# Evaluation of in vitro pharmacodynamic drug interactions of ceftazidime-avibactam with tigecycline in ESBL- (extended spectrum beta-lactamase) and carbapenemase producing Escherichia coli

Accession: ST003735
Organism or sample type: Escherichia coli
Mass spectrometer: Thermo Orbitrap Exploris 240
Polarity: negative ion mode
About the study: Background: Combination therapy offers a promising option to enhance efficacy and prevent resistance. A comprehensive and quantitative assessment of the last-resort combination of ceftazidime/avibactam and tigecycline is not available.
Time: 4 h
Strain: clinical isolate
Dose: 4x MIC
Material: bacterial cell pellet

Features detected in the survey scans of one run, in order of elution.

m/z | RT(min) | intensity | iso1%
479.298 | 0.88 | 2.2e6 | 15
143.108 | 0.88 | 1.8e6 | -
660.461 | 0.88 | 1.4e6 | 39
249.113 | 0.88 | 1.2e6 | 28
492.310 | 0.88 | 1.1e6 | -
242.176 | 0.88 | 1.1e6 | -
209.155 | 0.88 | 1.0e6 | -
213.150 | 0.88 | 8.3e5 | -
342.240 | 0.88 | 7.1e5 | 21
155.108 | 0.88 | 4.8e5 | -
425.251 | 0.88 | 4.6e5 | -
169.098 | 0.88 | 4.0e5 | -
354.204 | 0.88 | 3.7e5 | -
263.129 | 0.88 | 3.0e5 | -
241.145 | 0.88 | 2.4e5 | -
452.270 | 0.88 | 2.1e5 | -
186.114 | 0.88 | 2.1e5 | -
187.134 | 0.88 | 2.0e5 | -
121.030 | 0.88 | 1.9e5 | -
185.119 | 0.88 | 1.7e5 | -
201.113 | 0.88 | 1.6e5 | -
267.072 | 0.88 | 1.3e5 | -
102.056 | 0.88 | 1.1e5 | -
351.185 | 0.88 | 1.0e5 | -
136.863 | 0.88 | 1.0e5 | -
201.150 | 0.88 | 9.6e4 | -
674.476 | 0.89 | 9.6e5 | 53
165.023 | 0.89 | 4.8e5 | -
416.375 | 0.89 | 4.3e5 | -
259.109 | 0.89 | 3.5e5 | -
179.038 | 0.89 | 2.9e5 | -
390.181 | 0.89 | 2.2e5 | -
427.753 | 0.89 | 1.7e5 | 67
632.429 | 0.89 | 1.7e5 | -
856.510 | 0.89 | 1.0e5 | -
166.984 | 0.89 | 1.0e5 | -
299.161 | 0.89 | 8.4e4 | -
730.540 | 0.91 | 1.3e6 | -
676.492 | 0.91 | 7.0e5 | 50
634.445 | 0.91 | 5.9e5 | 42
201.026 | 0.91 | 4.0e5 | 16
648.461 | 0.91 | 3.7e5 | 35
191.020 | 0.91 | 2.6e5 | -
76.500 | 0.91 | 2.2e5 | -
217.003 | 0.91 | 1.9e5 | -
690.507 | 0.92 | 8.5e5 | 43
78.057 | 0.92 | 4.0e5 | -
757.558 | 0.92 | 1.9e5 | -
79.615 | 0.92 | 1.3e5 | -
78.169 | 0.92 | 1.1e5 | -
73.609 | 0.92 | 9.5e4 | -
665.485 | 0.92 | 8.6e4 | -
76.611 | 0.92 | 8.4e4 | -
141.017 | 0.93 | 1.1e6 | 5
306.077 | 0.93 | 1.6e5 | -
79.944 | 0.93 | 1.1e5 | -
137.105 | 0.93 | 8.5e4 | -
96.970 | 0.94 | 1.0e5 | -
135.895 | 0.96 | 1.5e5 | -
408.137 | 1.01 | 8.2e4 | -
141.017 | 1.02 | 1.1e6 | -
340.188 | 1.02 | 1.0e6 | 16
376.165 | 1.02 | 8.5e5 | -
243.172 | 1.02 | 4.5e5 | -
403.184 | 1.02 | 2.8e5 | 24
378.162 | 1.02 | 2.3e5 | 21
314.209 | 1.02 | 1.5e5 | 24
417.200 | 1.03 | 9.5e4 | -
136.863 | 1.03 | 8.0e4 | -
134.895 | 1.05 | 1.1e6 | -
136.892 | 1.05 | 3.4e5 | -
165.023 | 1.07 | 4.2e5 | -
171.832 | 1.07 | 1.0e5 | -
165.056 | 1.08 | 8.2e5 | -
230.983 | 1.08 | 1.0e5 | -
229.156 | 1.10 | 3.1e5 | 10
378.217 | 1.10 | 1.7e5 | -
377.169 | 1.10 | 1.5e5 | -
372.160 | 1.10 | 8.2e4 | -
127.001 | 1.10 | 7.8e4 | -
167.837 | 1.11 | 6.3e5 | -
215.006 | 1.11 | 8.8e4 | -
158.939 | 1.13 | 7.8e4 | -
167.837 | 1.14 | 8.1e5 | -
134.866 | 1.14 | 1.1e5 | -
169.834 | 1.16 | 6.9e5 | -
106.041 | 1.17 | 2.1e6 | -
171.832 | 1.17 | 2.8e5 | -
173.829 | 1.17 | 9.6e4 | -
61.988 | 1.18 | 1.9e6 | -
338.198 | 1.18 | 9.6e4 | -
107.045 | 1.21 | 2.0e5 | -
194.906 | 1.23 | 3.5e5 | -
134.073 | 1.23 | 2.3e5 | -
160.936 | 1.23 | 1.2e5 | -
131.036 | 1.24 | 4.9e5 | -
97.041 | 1.25 | 7.9e5 | -
213.150 | 1.25 | 1.9e5 | -
239.126 | 1.25 | 1.7e5 | -
719.532 | 1.25 | 9.9e4 | -
